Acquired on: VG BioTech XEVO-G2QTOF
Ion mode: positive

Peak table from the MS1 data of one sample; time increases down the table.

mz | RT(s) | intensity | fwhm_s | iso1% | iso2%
381.139 | 345 | 1.6e2 | 1 | - | -
451.244 | 345 | 3.2e2 | 5 | - | -
163.039 | 345 | 1.2e2 | 3 | - | -
139.115 | 346 | 2.4e2 | 4 | - | -
153.126 | 346 | 1.4e2 | 4 | - | -
558.292 | 346 | 1.1e2 | 5 | - | -
283.177 | 347 | 1.4e2 | 5 | - | -
182.985 | 347 | 1.4e2 | 6 | - | -
209.153 | 347 | 1.7e2 | 2 | - | -
139.112 | 347 | 1.9e2 | 1 | - | -
576.344 | 347 | 1.7e2 | 1 | - | -
169.124 | 347 | 1.2e2 | 1 | - | -
153.129 | 348 | 1.4e2 | 5 | - | -
147.927 | 348 | 1.1e2 | 1 | - | -
89.506 | 348 | 1.2e2 | 2 | - | -
158.002 | 348 | 2.5e2 | 1 | - | -
149.931 | 348 | 1.6e2 | 2 | - | -
157.120 | 348 | 1.6e2 | 1 | - | -
139.989 | 348 | 1.3e2 | 1 | - | -
186.954 | 348 | 2.2e2 | 1 | - | -
111.521 | 348 | 1.6e2 | 4 | - | -
102.034 | 348 | 1.5e2 | 1 | - | -
110.020 | 349 | 3.1e2 | 7 | - | -
154.990 | 349 | 1.4e2 | 2 | - | -
190.961 | 349 | 1.4e2 | 5 | - | -
184.983 | 349 | 2.7e2 | 2 | - | -
130.965 | 349 | 2.4e2 | 5 | - | -
441.303 | 349 | 2.3e2 | 1 | - | -
239.164 | 349 | 1.4e2 | 2 | - | -
441.290 | 349 | 1.9e2 | 4 | - | -
90.508 | 349 | 1.6e2 | 1 | - | -
171.099 | 350 | 3.0e2 | 7 | - | -
623.185 | 350 | 2.3e2 | 2 | - | -
319.187 | 350 | 1.6e2 | 3 | - | -
551.234 | 351 | 2.6e2 | 5 | - | -
513.197 | 351 | 1.6e2 | 8 | - | -
585.247 | 351 | 1.2e2 | 8 | - | -
488.278 | 351 | 1.2e2 | 3 | - | -
151.074 | 352 | 2.8e2 | 7 | - | -
107.086 | 352 | 2.4e2 | 7 | - | -
605.177 | 352 | 2.1e2 | 4 | - | -
265.158 | 352 | 1.9e2 | 6 | - | -
1074.486 | 352 | 1.7e2 | 5 | - | -
630.298 | 353 | 3.1e2 | 7 | - | -
363.125 | 353 | 2.2e2 | 9 | - | -
974.538 | 353 | 2.2e2 | 5 | - | -
1153.426 | 353 | 1.9e2 | 6 | - | -
488.263 | 353 | 1.8e2 | 7 | - | -
153.129 | 353 | 1.6e2 | 8 | - | -
895.300 | 353 | 1.2e2 | 8 | - | -
623.200 | 356 | 3.7e2 | 9 | 33 | -
126.102 | 356 | 1.9e2 | 7 | - | -
169.973 | 357 | 1.1e2 | 7 | - | -
682.178 | 357 | 1.1e2 | 8 | 61 | -
723.196 | 358 | 1.3e2 | 8 | - | -
171.992 | 358 | 1.6e2 | 7 | - | -
112.516 | 359 | 1.8e2 | 1 | - | -
381.139 | 359 | 1.9e2 | 2 | - | -
163.038 | 359 | 1.4e2 | 2 | - | -
139.112 | 360 | 1.7e2 | 3 | - | -
281.158 | 361 | 1.8e2 | 3 | - | -
202.948 | 361 | 1.3e2 | 3 | - | -
169.123 | 361 | 1.6e2 | 3 | - | -
541.233 | 361 | 2.5e2 | 2 | - | -
171.094 | 361 | 2.3e2 | 1 | - | -
223.169 | 361 | 1.6e2 | 14 | - | -
223.988 | 361 | 1.1e2 | 2 | - | -
521.297 | 362 | 2.4e2 | 2 | - | -
186.955 | 362 | 2.2e2 | 4 | - | -
541.214 | 362 | 2.4e2 | 3 | 35 | -
1005.516 | 362 | 1.8e2 | 2 | - | -
188.957 | 362 | 1.5e2 | 6 | - | -
544.230 | 362 | 1.1e2 | 3 | - | -
281.153 | 362 | 3.0e2 | 3 | - | -
139.987 | 362 | 2.6e2 | 3 | - | -
153.130 | 362 | 1.7e2 | 2 | - | -
299.160 | 363 | 2.1e2 | 3 | - | -
533.222 | 363 | 2.0e2 | 3 | - | -
110.019 | 364 | 3.7e2 | 7 | - | -
154.989 | 364 | 1.8e2 | 2 | - | -
157.121 | 364 | 1.6e2 | 3 | - | -
560.291 | 364 | 1.7e2 | 2 | - | -
186.981 | 364 | 1.6e2 | 3 | - | -
534.224 | 364 | 1.2e2 | 3 | - | -
224.169 | 365 | 2.0e2 | 4 | - | -
551.239 | 365 | 1.6e2 | 1 | - | -
156.991 | 365 | 1.6e2 | 3 | - | -
133.096 | 365 | 1.3e2 | 2 | - | -
130.968 | 365 | 1.8e2 | 2 | - | -
128.951 | 365 | 2.4e2 | 4 | - | -
171.140 | 365 | 2.0e2 | 3 | - | -
149.932 | 365 | 1.5e2 | 5 | - | -
158.002 | 365 | 1.4e2 | 4 | - | -
111.521 | 365 | 1.9e2 | 1 | - | -
91.503 | 365 | 1.8e2 | 2 | - | -
604.357 | 365 | 1.2e2 | 2 | - | -
169.977 | 365 | 3.5e2 | 6 | - | -
224.160 | 365 | 1.6e2 | 1 | - | -
102.033 | 366 | 1.6e2 | 1 | - | -
163.039 | 366 | 1.5e2 | 2 | - | -
604.376 | 366 | 1.2e2 | 4 | - | -
169.122 | 366 | 1.7e2 | 3 | - | -
535.225 | 366 | 1.5e2 | 4 | - | -
171.990 | 366 | 1.4e2 | 5 | - | -
90.506 | 366 | 2.2e2 | 2 | - | -
130.961 | 366 | 1.4e2 | 2 | - | -
485.256 | 366 | 1.2e2 | 1 | - | -
169.975 | 366 | 3.2e2 | 2 | - | -
154.990 | 366 | 1.7e2 | 1 | - | -
130.049 | 366 | 1.6e2 | 3 | - | -
195.138 | 366 | 1.1e2 | 1 | - | -
223.169 | 367 | 1.8e2 | 2 | - | -
639.239 | 367 | 1.6e2 | 1 | - | -
128.949 | 367 | 2.7e2 | 1 | - | -
469.254 | 367 | 2.3e2 | 2 | - | -
158.004 | 367 | 2.0e2 | 2 | - | -
199.990 | 367 | 1.2e2 | 3 | - | -
504.292 | 367 | 3.0e2 | 2 | - | -
224.162 | 367 | 2.7e2 | 1 | - | -
169.126 | 367 | 1.1e2 | 3 | - | -
195.992 | 367 | 1.5e2 | 1 | - | -
184.984 | 367 | 3.4e2 | 2 | - | -
186.951 | 367 | 1.8e2 | 3 | - | -
213.149 | 367 | 1.2e2 | 4 | - | -
188.958 | 368 | 1.5e2 | 3 | - | -
147.933 | 368 | 1.9e2 | 2 | - | -
284.175 | 368 | 1.5e2 | 2 | - | -
639.253 | 368 | 1.4e2 | 1 | - | -
89.504 | 368 | 1.4e2 | 2 | - | -
209.152 | 368 | 1.3e2 | 1 | - | -
505.285 | 368 | 1.3e2 | 2 | - | -
171.145 | 368 | 1.8e2 | 1 | - | -
130.007 | 368 | 1.5e2 | 3 | - | -
186.956 | 368 | 2.7e2 | 2 | - | -
224.163 | 368 | 2.1e2 | 1 | - | -
141.959 | 368 | 1.5e2 | 1 | - | -
182.986 | 368 | 1.4e2 | 3 | - | -
169.976 | 368 | 3.1e2 | 8 | - | -
130.966 | 368 | 3.0e2 | 3 | - | -
265.154 | 368 | 1.8e2 | 1 | - | -
158.007 | 368 | 1.3e2 | 3 | - | -
525.222 | 369 | 1.9e2 | 3 | 40 | -
111.520 | 369 | 1.7e2 | 3 | - | -
113.015 | 369 | 1.5e2 | 1 | - | -
525.210 | 369 | 1.5e2 | 2 | - | -
169.117 | 369 | 1.4e2 | 2 | - | -
504.282 | 369 | 2.8e2 | 3 | - | -
567.231 | 369 | 2.3e2 | 1 | - | -
184.981 | 369 | 1.8e2 | 1 | - | -
139.987 | 369 | 1.7e2 | 1 | - | -
525.239 | 369 | 1.6e2 | 1 | - | -
109.100 | 369 | 1.2e2 | 1 | - | -
149.930 | 369 | 1.5e2 | 2 | - | -
533.335 | 369 | 1.3e2 | 1 | - | -
153.128 | 369 | 2.9e2 | 2 | - | -
112.519 | 369 | 1.5e2 | 2 | - | -
148.058 | 369 | 1.3e2 | 1 | - | -
125.094 | 369 | 2.8e2 | 3 | - | -
551.239 | 369 | 2.0e2 | 1 | - | -
224.159 | 370 | 2.0e2 | 3 | - | -
489.288 | 370 | 1.2e2 | 1 | - | -
158.000 | 370 | 1.2e2 | 2 | - | -
309.282 | 370 | 1.1e2 | 2 | - | -
295.224 | 370 | 1.6e2 | 6 | - | -
113.018 | 370 | 1.4e2 | 2 | - | -
184.985 | 370 | 2.0e2 | 3 | - | -
153.128 | 371 | 2.5e2 | 2 | - | -
244.190 | 371 | 2.1e2 | 3 | - | -
604.275 | 371 | 1.3e2 | 2 | - | -
533.211 | 371 | 3.3e2 | 4 | - | -
625.207 | 371 | 1.7e2 | 4 | - | -
568.227 | 371 | 1.3e2 | 1 | - | -
381.135 | 372 | 1.5e2 | 4 | - | -
154.989 | 372 | 1.4e2 | 3 | - | -
549.216 | 372 | 2.6e2 | 7 | - | -
517.235 | 372 | 2.5e2 | 3 | - | -
184.989 | 372 | 1.8e2 | 1 | - | -
391.260 | 372 | 1.6e2 | 2 | - | -
183.137 | 373 | 1.3e2 | 2 | - | -
113.014 | 373 | 1.1e2 | 4 | - | -
139.990 | 373 | 1.5e2 | 4 | - | -
171.137 | 373 | 1.6e2 | 5 | - | -
485.247 | 373 | 1.2e2 | 2 | - | -
148.058 | 373 | 1.1e2 | 3 | - | -
437.265 | 373 | 2.8e2 | 6 | - | -
153.125 | 373 | 1.9e2 | 1 | - | -
128.948 | 375 | 2.9e2 | 3 | - | -
607.188 | 375 | 2.8e2 | 5 | - | -
1040.509 | 375 | 2.7e2 | 4 | 44 | -
126.098 | 375 | 2.4e2 | 3 | - | -
1058.512 | 375 | 2.1e2 | 4 | - | -
614.287 | 375 | 1.7e2 | 3 | - | -
107.084 | 375 | 1.6e2 | 5 | - | -
89.507 | 375 | 1.2e2 | 7 | - | -
553.232 | 376 | 3.5e2 | 4 | - | -
623.161 | 376 | 1.7e2 | 2 | - | -
454.259 | 376 | 1.2e2 | 5 | - | -
453.264 | 376 | 3.2e2 | 4 | - | -
1039.491 | 376 | 1.4e2 | 4 | - | -
521.121 | 376 | 1.4e2 | 1 | - | -
267.173 | 376 | 2.9e2 | 5 | - | -
185.153 | 376 | 1.2e2 | 5 | - | -
567.239 | 377 | 1.3e2 | 6 | - | -
139.985 | 378 | 1.2e2 | 1 | - | -
549.207 | 379 | 2.6e2 | 2 | - | -
182.983 | 379 | 1.2e2 | 5 | - | -
535.235 | 379 | 2.5e2 | 2 | - | -
123.079 | 379 | 1.2e2 | 6 | - | -
295.224 | 379 | 1.8e2 | 3 | - | -
549.215 | 379 | 1.8e2 | 2 | - | -
171.144 | 379 | 1.2e2 | 4 | - | -
509.180 | 380 | 1.9e2 | 3 | - | -
156.990 | 380 | 1.4e2 | 3 | - | -
267.180 | 380 | 1.1e2 | 2 | - | -
224.166 | 380 | 2.8e2 | 2 | - | -
130.968 | 380 | 2.7e2 | 2 | - | -
157.999 | 380 | 1.7e2 | 2 | - | -
185.158 | 380 | 1.6e2 | 2 | - | -
135.114 | 380 | 1.4e2 | 1 | - | -
600.279 | 380 | 1.2e2 | 2 | - | -
509.167 | 380 | 1.2e2 | 1 | - | -
153.126 | 380 | 2.6e2 | 1 | - | -
197.151 | 380 | 1.5e2 | 2 | - | -
267.171 | 380 | 1.5e2 | 2 | - | -
185.153 | 380 | 1.4e2 | 3 | - | -
596.308 | 380 | 1.4e2 | 3 | - | -
169.976 | 380 | 3.0e2 | 1 | - | -
111.519 | 380 | 1.6e2 | 2 | - | -
534.342 | 381 | 3.4e2 | 5 | 32 | -
506.309 | 381 | 2.3e2 | 2 | 30 | -
128.952 | 381 | 2.1e2 | 5 | - | -
135.119 | 381 | 1.2e2 | 3 | - | -
149.130 | 381 | 1.2e2 | 4 | - | -
139.987 | 381 | 2.4e2 | 2 | - | -
182.980 | 381 | 1.3e2 | 1 | - | -
527.241 | 381 | 2.7e2 | 2 | - | -
149.929 | 381 | 1.6e2 | 2 | - | -
154.988 | 381 | 1.2e2 | 5 | - | -
171.992 | 381 | 1.7e2 | 1 | - | -
169.979 | 381 | 3.1e2 | 2 | - | -
186.957 | 381 | 2.2e2 | 4 | - | -
109.099 | 381 | 1.5e2 | 2 | - | -
527.254 | 381 | 1.2e2 | 2 | - | -
171.140 | 382 | 2.3e2 | 1 | - | -
141.983 | 382 | 1.6e2 | 3 | - | -
435.248 | 382 | 1.4e2 | 2 | - | -
567.222 | 382 | 1.4e2 | 1 | - | -
532.324 | 382 | 1.9e2 | 2 | - | -
158.003 | 382 | 1.8e2 | 3 | - | -
275.206 | 382 | 1.4e2 | 2 | - | -
275.202 | 382 | 2.0e2 | 3 | - | -
113.017 | 382 | 1.6e2 | 1 | - | -
173.117 | 383 | 1.3e2 | 2 | - | -
453.261 | 383 | 3.1e2 | 1 | - | -
367.195 | 383 | 1.6e2 | 2 | - | -
188.959 | 383 | 1.4e2 | 1 | - | -
469.263 | 383 | 2.6e2 | 4 | - | -
130.965 | 383 | 2.4e2 | 3 | - | -
470.263 | 383 | 2.1e2 | 1 | - | -
90.502 | 383 | 1.2e2 | 3 | - | -
469.256 | 384 | 3.7e2 | 1 | - | -
435.258 | 384 | 1.8e2 | 3 | - | -
147.929 | 384 | 1.7e2 | 4 | - | -
239.167 | 384 | 1.2e2 | 2 | - | -
135.116 | 384 | 1.2e2 | 6 | - | -
415.219 | 384 | 1.1e2 | 1 | - | -
224.162 | 384 | 2.5e2 | 1 | - | -
525.232 | 384 | 2.2e2 | 2 | - | -
139.983 | 384 | 1.7e2 | 3 | - | -
149.134 | 384 | 1.2e2 | 3 | - | -
504.291 | 384 | 3.5e2 | 3 | 24 | -
169.975 | 384 | 2.7e2 | 6 | - | -
433.232 | 384 | 2.6e2 | 3 | - | -
223.172 | 384 | 1.3e2 | 7 | - | -
90.506 | 386 | 2.2e2 | 5 | - | -
604.378 | 386 | 1.7e2 | 3 | - | -
163.036 | 386 | 1.5e2 | 4 | - | -
156.989 | 386 | 1.4e2 | 4 | - | -
130.050 | 386 | 1.3e2 | 1 | - | -
167.142 | 386 | 1.1e2 | 4 | - | -
169.086 | 386 | 3.3e2 | 3 | - | -
516.200 | 386 | 2.1e2 | 2 | - | -
223.987 | 386 | 1.3e2 | 3 | - | -
223.170 | 387 | 1.6e2 | 4 | - | -
139.115 | 387 | 1.2e2 | 1 | - | -
171.146 | 387 | 2.4e2 | 1 | - | -
295.225 | 387 | 2.0e2 | 3 | - | -
184.988 | 387 | 2.3e2 | 1 | - | -
253.180 | 387 | 2.1e2 | 1 | - | -
102.034 | 387 | 1.8e2 | 4 | - | -
158.001 | 387 | 1.7e2 | 2 | - | -
154.989 | 387 | 1.3e2 | 5 | - | -
182.983 | 387 | 1.3e2 | 6 | - | -
199.989 | 387 | 1.2e2 | 3 | - | -
439.277 | 388 | 2.0e2 | 2 | - | -
153.127 | 388 | 3.6e2 | 3 | - | -
91.504 | 388 | 1.3e2 | 1 | - | -
186.956 | 388 | 2.5e2 | 2 | - | -
183.136 | 388 | 1.2e2 | 6 | - | -
169.977 | 389 | 3.4e2 | 4 | - | -
190.958 | 389 | 1.7e2 | 5 | - | -
113.017 | 389 | 1.7e2 | 2 | - | -
515.203 | 389 | 1.3e2 | 2 | - | -
224.156 | 389 | 1.4e2 | 2 | - | -
199.183 | 389 | 1.4e2 | 1 | - | -
112.519 | 389 | 1.4e2 | 2 | - | -
225.146 | 389 | 1.2e2 | 5 | - | -
130.969 | 389 | 1.6e2 | 2 | - | -
165.983 | 389 | 1.1e2 | 4 | - | -
184.981 | 389 | 2.2e2 | 3 | - | -
199.987 | 389 | 1.7e2 | 2 | - | -
128.947 | 389 | 1.5e2 | 2 | - | -
171.151 | 389 | 1.3e2 | 1 | - | -
246.152 | 390 | 3.7e2 | 5 | - | -
169.082 | 390 | 1.6e2 | 2 | - | -
224.161 | 390 | 2.4e2 | 3 | - | -
609.211 | 390 | 1.8e2 | 3 | - | -
553.247 | 390 | 3.7e2 | 3 | - | -
125.096 | 390 | 2.2e2 | 4 | - | -
295.221 | 390 | 1.6e2 | 2 | - | -
223.172 | 391 | 1.7e2 | 1 | - | -
437.263 | 391 | 2.7e2 | 3 | - | -
527.237 | 391 | 1.9e2 | 2 | - | -
130.966 | 391 | 1.7e2 | 1 | - | -
147.933 | 391 | 1.4e2 | 2 | - | -
158.000 | 391 | 1.3e2 | 3 | - | -
690.372 | 391 | 1.9e2 | 2 | - | -
149.929 | 391 | 1.4e2 | 3 | - | -
293.191 | 392 | 2.0e2 | 3 | - | -
156.988 | 392 | 1.2e2 | 4 | - | -
471.263 | 392 | 2.2e2 | 3 | - | -
265.159 | 392 | 2.0e2 | 2 | - | -
517.224 | 392 | 1.6e2 | 2 | - | -
534.335 | 392 | 1.5e2 | 2 | - | -
90.510 | 392 | 1.3e2 | 2 | - | -
534.351 | 393 | 1.1e2 | 3 | - | -
588.273 | 393 | 1.1e2 | 1 | - | -
471.281 | 393 | 3.8e2 | 3 | - | -
283.167 | 393 | 2.3e2 | 2 | - | -
209.152 | 393 | 1.6e2 | 1 | - | -
190.957 | 393 | 1.8e2 | 2 | - | -
91.503 | 393 | 1.4e2 | 3 | - | -
89.506 | 393 | 1.2e2 | 2 | - | -
137.989 | 394 | 1.1e2 | 2 | - | -
130.965 | 394 | 2.9e2 | 2 | - | -
488.302 | 394 | 1.4e2 | 3 | - | -
139.112 | 394 | 1.4e2 | 9 | - | -
552.291 | 394 | 1.1e2 | 4 | - | -
224.164 | 395 | 3.1e2 | 8 | - | -
295.228 | 395 | 2.1e2 | 2 | - | -
110.017 | 395 | 1.4e2 | 2 | - | -
141.980 | 395 | 1.3e2 | 2 | - | -
223.166 | 395 | 1.4e2 | 3 | - | -
128.951 | 395 | 2.2e2 | 5 | - | -
690.379 | 397 | 1.9e2 | 3 | - | -
139.990 | 397 | 1.6e2 | 3 | - | -
163.042 | 397 | 1.3e2 | 3 | - | -
365.139 | 397 | 2.2e2 | 3 | - | -
211.169 | 397 | 1.1e2 | 3 | - | -
90.506 | 397 | 2.5e2 | 4 | - | -
186.957 | 397 | 2.7e2 | 1 | - | -
293.219 | 397 | 1.2e2 | 5 | - | -
365.142 | 398 | 2.7e2 | 3 | - | -
186.980 | 398 | 1.4e2 | 4 | - | -
171.139 | 398 | 2.2e2 | 4 | - | -
154.988 | 398 | 1.2e2 | 2 | - | -
139.985 | 398 | 1.2e2 | 3 | - | -
182.965 | 398 | 1.1e2 | 5 | - | -
836.413 | 398 | 1.6e2 | 2 | - | -
111.521 | 398 | 2.3e2 | 9 | - | -
435.255 | 398 | 1.3e2 | 2 | - | -
128.956 | 399 | 1.3e2 | 1 | - | -
223.986 | 399 | 2.1e2 | 3 | - | -
837.436 | 399 | 1.2e2 | 4 | - | -
147.933 | 399 | 1.6e2 | 6 | - | -
169.089 | 399 | 1.4e2 | 2 | - | -
365.134 | 399 | 1.2e2 | 1 | - | -
130.964 | 400 | 1.6e2 | 3 | - | -
535.227 | 400 | 1.6e2 | 1 | - | -
171.100 | 400 | 1.3e2 | 1 | - | -
182.985 | 400 | 1.3e2 | 3 | - | -
534.218 | 400 | 1.2e2 | 3 | - | -
836.431 | 400 | 1.8e2 | 2 | - | -
435.247 | 400 | 1.1e2 | 4 | - | -
551.227 | 400 | 3.8e2 | 3 | - | -
90.504 | 400 | 2.5e2 | 1 | - | -
199.169 | 400 | 1.6e2 | 3 | - | -
295.225 | 400 | 2.0e2 | 3 | - | -
190.958 | 400 | 1.3e2 | 2 | - | -
453.263 | 400 | 1.2e2 | 1 | - | -
265.155 | 401 | 1.4e2 | 2 | - | -
171.137 | 401 | 1.8e2 | 4 | - | -
111.518 | 401 | 1.6e2 | 2 | - | -
130.968 | 401 | 1.6e2 | 2 | - | -
224.168 | 401 | 2.5e2 | 1 | - | -
171.143 | 401 | 2.1e2 | 3 | - | -
156.991 | 401 | 1.8e2 | 3 | - | -
169.084 | 402 | 2.4e2 | 5 | - | -
112.518 | 402 | 1.7e2 | 5 | - | -
149.931 | 402 | 1.5e2 | 3 | - | -
